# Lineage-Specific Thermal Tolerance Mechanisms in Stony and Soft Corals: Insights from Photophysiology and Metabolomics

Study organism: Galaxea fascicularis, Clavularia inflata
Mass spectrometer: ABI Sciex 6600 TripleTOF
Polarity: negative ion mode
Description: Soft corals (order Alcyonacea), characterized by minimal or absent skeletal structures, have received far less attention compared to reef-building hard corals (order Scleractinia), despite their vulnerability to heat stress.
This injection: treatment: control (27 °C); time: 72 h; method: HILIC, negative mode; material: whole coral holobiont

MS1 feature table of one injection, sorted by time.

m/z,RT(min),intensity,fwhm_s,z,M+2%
697.4243,5.58,6.5e3,4,1,-
396.1262,5.58,4.4e3,10,1,-
516.2654,5.58,4.0e3,3,1,-
543.3281,5.58,3.1e3,6,-,-
571.2991,5.58,2.9e3,6,-,-
367.2099,5.58,2.8e3,6,-,-
211.0296,5.58,2.7e3,22,-,-
584.3625,5.58,2.6e3,5,1,-
447.1545,5.58,2.5e3,3,-,-
593.3290,5.58,2.5e3,3,-,-
179.0559,5.59,4.7e3,7,-,-
415.1946,5.59,4.5e3,3,-,-
499.3235,5.59,4.1e3,11,1,-
428.2871,5.59,4.1e3,6,1,-
251.0435,5.59,3.5e3,4,-,-
445.2258,5.59,3.1e3,4,-,-
652.3145,5.59,2.9e3,4,-,-
313.1512,5.59,2.8e3,6,-,-
458.2977,5.59,2.3e3,12,-,-
153.0669,5.60,1.1e4,4,-,-
718.2528,5.60,9.2e3,5,1,9
539.3306,5.60,6.1e3,5,1,-
544.2740,5.60,5.4e3,4,-,-
475.2143,5.60,4.5e3,4,1,-
303.1314,5.60,4.2e3,4,-,-
209.0333,5.60,4.0e3,4,-,-
295.0784,5.60,3.2e3,4,-,-
726.4522,5.60,2.4e3,5,1,-
492.2108,5.60,2.4e3,3,-,-
322.0916,5.61,6.6e3,3,-,-
216.0989,5.61,4.0e3,3,-,-
299.0877,5.62,2.1e4,4,1,20
168.0179,5.62,8.2e3,4,-,-
239.0764,5.62,2.3e3,10,-,-
88.0407,5.63,2.0e4,5,1,-
283.1133,5.63,1.7e4,4,1,-
130.0617,5.63,1.7e4,4,1,-
569.2520,5.63,5.5e3,11,-,-
483.1934,5.63,5.0e3,4,-,-
212.0537,5.63,4.3e3,4,1,-
614.3859,5.63,3.8e3,8,-,-
228.0334,5.63,3.5e3,4,-,-
685.3754,5.63,3.2e3,3,1,-
394.1622,5.63,3.2e3,3,-,-
713.4203,5.63,2.9e3,3,-,-
257.0679,5.63,2.8e3,4,-,-
513.3184,5.63,2.3e3,7,-,-
667.4132,5.64,1.2e4,5,1,-
640.4021,5.64,6.6e3,4,-,-
227.1038,5.64,6.2e3,4,-,-
472.2433,5.64,5.8e3,6,-,-
397.0116,5.64,4.5e3,3,-,-
404.1775,5.64,4.4e3,5,1,-
245.1143,5.64,3.9e3,4,-,-
786.4730,5.64,3.9e3,3,1,-
774.3455,5.64,3.5e3,3,-,-
500.2696,5.64,3.0e3,4,-,-
450.1980,5.64,2.9e3,5,-,-
128.0354,5.64,2.4e3,6,-,-
436.1558,5.65,2.8e3,5,-,-
537.1961,5.65,2.7e3,3,-,-
148.0073,5.65,2.7e3,3,-,-
556.3450,5.66,2.2e4,4,1,7
165.0193,5.66,2.0e4,4,1,-
121.0294,5.66,1.2e4,4,1,-
600.3705,5.66,8.0e3,9,1,-
669.3833,5.66,6.4e3,4,1,-
529.3330,5.66,5.8e3,6,1,-
290.0713,5.66,5.7e3,3,1,-
374.1682,5.66,5.6e3,5,1,-
700.3279,5.66,3.7e3,4,1,-
939.5603,5.66,3.3e3,6,-,-
572.3384,5.66,2.7e3,4,-,-
444.2812,5.68,8.0e3,4,1,-
76.9701,5.68,7.4e3,66,-,-
241.1192,5.68,5.4e3,3,-,-
629.3457,5.68,4.3e3,4,-,-
631.3166,5.68,4.0e3,3,-,-
570.3606,5.68,3.6e3,4,1,-
439.0911,5.68,3.1e3,5,-,-
765.4613,5.68,3.0e3,4,-,-
388.1844,5.68,2.9e3,4,-,-
476.2531,5.68,2.9e3,5,1,-
459.2208,5.68,2.8e3,11,-,-
142.0873,5.68,2.7e3,4,-,-
559.3420,5.68,2.6e3,6,-,-
712.4361,5.68,2.3e3,4,-,-
609.3712,5.70,1.1e4,4,1,-
179.0500,5.70,6.2e3,3,-,-
316.1506,5.70,4.9e3,4,-,-
285.0290,5.70,4.1e3,6,-,-
358.1718,5.70,3.4e3,6,-,-
516.2469,5.70,3.3e3,3,-,-
589.2422,5.70,3.3e3,4,-,-
539.3217,5.70,2.8e3,3,-,-
657.3195,5.70,2.6e3,6,1,-
330.1664,5.70,2.5e3,4,-,-
372.1882,5.71,2.9e4,3,-,-
227.0493,5.71,1.2e4,4,1,-
245.0598,5.71,1.2e4,4,1,-
489.2309,5.71,9.9e3,4,1,-
588.3142,5.71,9.5e3,3,1,-
642.3563,5.71,8.8e3,4,1,-
683.4088,5.71,8.5e3,7,1,-
414.2708,5.71,7.9e3,7,1,-
152.0365,5.71,4.1e3,8,-,-
471.2921,5.71,3.4e3,4,-,-
661.3195,5.71,3.1e3,3,-,-
545.2223,5.71,2.7e3,5,-,-
785.4140,5.71,2.3e3,4,1,-
360.1533,5.72,4.1e3,4,-,-
187.1085,5.73,2.4e4,4,1,-
130.0509,5.73,4.5e3,5,-,-
241.0936,5.73,4.1e3,4,-,-
232.0934,5.73,3.2e3,4,-,-
192.0875,5.74,2.5e3,3,-,-
259.0137,5.74,2.3e3,4,-,-
157.0617,5.75,2.4e4,4,1,-
146.0820,5.75,1.3e4,4,1,-
220.1187,5.75,1.2e4,4,1,-
222.0981,5.75,4.8e3,4,-,-
160.0975,5.75,2.8e3,4,-,-
186.0882,5.76,1.2e4,4,-,-
118.0508,5.76,9.0e3,5,-,-
225.0985,5.76,8.4e3,4,-,-
60.9933,5.76,6.8e3,27,-,-
195.0505,5.76,6.0e3,14,-,-
766.4818,5.76,4.2e3,5,1,-
168.0774,5.76,3.1e3,4,-,-
101.0244,5.76,2.7e3,4,-,-
298.1036,5.76,2.4e3,3,-,-
644.3945,5.77,4.9e3,4,1,-
428.2858,5.77,4.3e3,4,1,-
330.1663,5.78,6.4e3,4,1,-
703.3818,5.78,4.2e3,4,1,-
446.2381,5.78,2.8e3,5,-,-
438.2092,5.79,9.2e3,4,1,-
445.2277,5.79,8.9e3,3,-,-
421.1702,5.79,6.3e3,3,-,-
407.1558,5.79,3.7e3,3,-,-
387.1867,5.79,3.1e3,4,1,-
569.2513,5.79,3.1e3,5,-,-
672.3569,5.79,2.9e3,4,-,-
431.2092,5.79,2.7e3,4,-,-
500.2463,5.79,2.7e3,8,-,-
258.1821,5.80,2.0e4,8,1,-
697.4237,5.80,1.1e4,4,1,-
556.3447,5.80,7.2e3,5,-,-
646.3666,5.80,7.0e3,4,-,-
586.3530,5.80,4.5e3,3,-,-
429.2062,5.80,4.3e3,3,-,-
173.0929,5.80,2.8e3,8,-,-
323.0977,5.80,2.6e3,8,-,-
657.3271,5.80,2.3e3,5,-,-
149.0719,5.81,1.1e4,4,-,-
629.3617,5.81,1.0e4,3,-,-
627.3813,5.81,1.0e4,3,1,-
225.0882,5.81,7.9e3,3,1,-
179.9791,5.81,6.2e3,3,-,-
325.0949,5.81,3.8e3,4,-,-
428.2504,5.81,3.6e3,3,-,-
770.4036,5.81,3.2e3,3,-,-
167.0822,5.81,3.1e3,4,-,-
161.0561,5.81,2.6e3,3,-,-
509.1840,5.81,2.6e3,3,-,-
61.9888,5.82,1.1e4,21,-,-
373.1729,5.82,4.0e3,4,-,-
265.0798,5.82,2.9e3,7,-,-
316.0519,5.83,5.9e3,3,-,-
399.0522,5.83,4.6e3,3,-,-
421.0291,5.83,4.3e3,3,-,-
355.0074,5.83,3.6e3,3,-,-
415.0243,5.83,2.4e3,3,-,-
158.0455,5.84,1.6e4,6,1,-
265.1475,5.84,7.5e3,22,1,-
401.1993,5.84,7.4e3,3,-,-
339.0363,5.84,7.2e3,4,-,-
698.8792,5.84,7.0e3,4,2,-
685.4229,5.84,6.2e3,4,1,-
386.0934,5.84,2.5e3,6,-,-
772.4539,5.84,2.5e3,3,-,-
573.2894,5.84,2.4e3,6,1,-
642.3459,5.86,3.0e4,4,1,-
641.3974,5.86,1.0e4,4,-,-
516.2398,5.86,3.1e3,4,-,-
656.3730,5.86,2.5e3,3,-,-
602.3500,5.87,1.1e4,3,1,-
209.0663,5.87,7.2e3,3,-,-
335.0631,5.87,5.4e3,6,-,-
600.2980,5.87,5.1e3,3,-,-
500.3072,5.87,3.8e3,3,1,-
557.3265,5.87,2.7e3,3,-,-
305.0874,5.87,2.5e3,9,-,-
291.0721,5.87,2.5e3,4,-,-
585.2135,5.87,2.4e3,3,-,-
500.1639,5.87,2.4e3,3,-,-
404.1033,5.88,1.6e4,3,1,-
196.1088,5.88,8.8e3,5,1,-
277.0863,5.88,8.7e3,4,-,-
116.9311,5.88,4.6e3,22,-,-
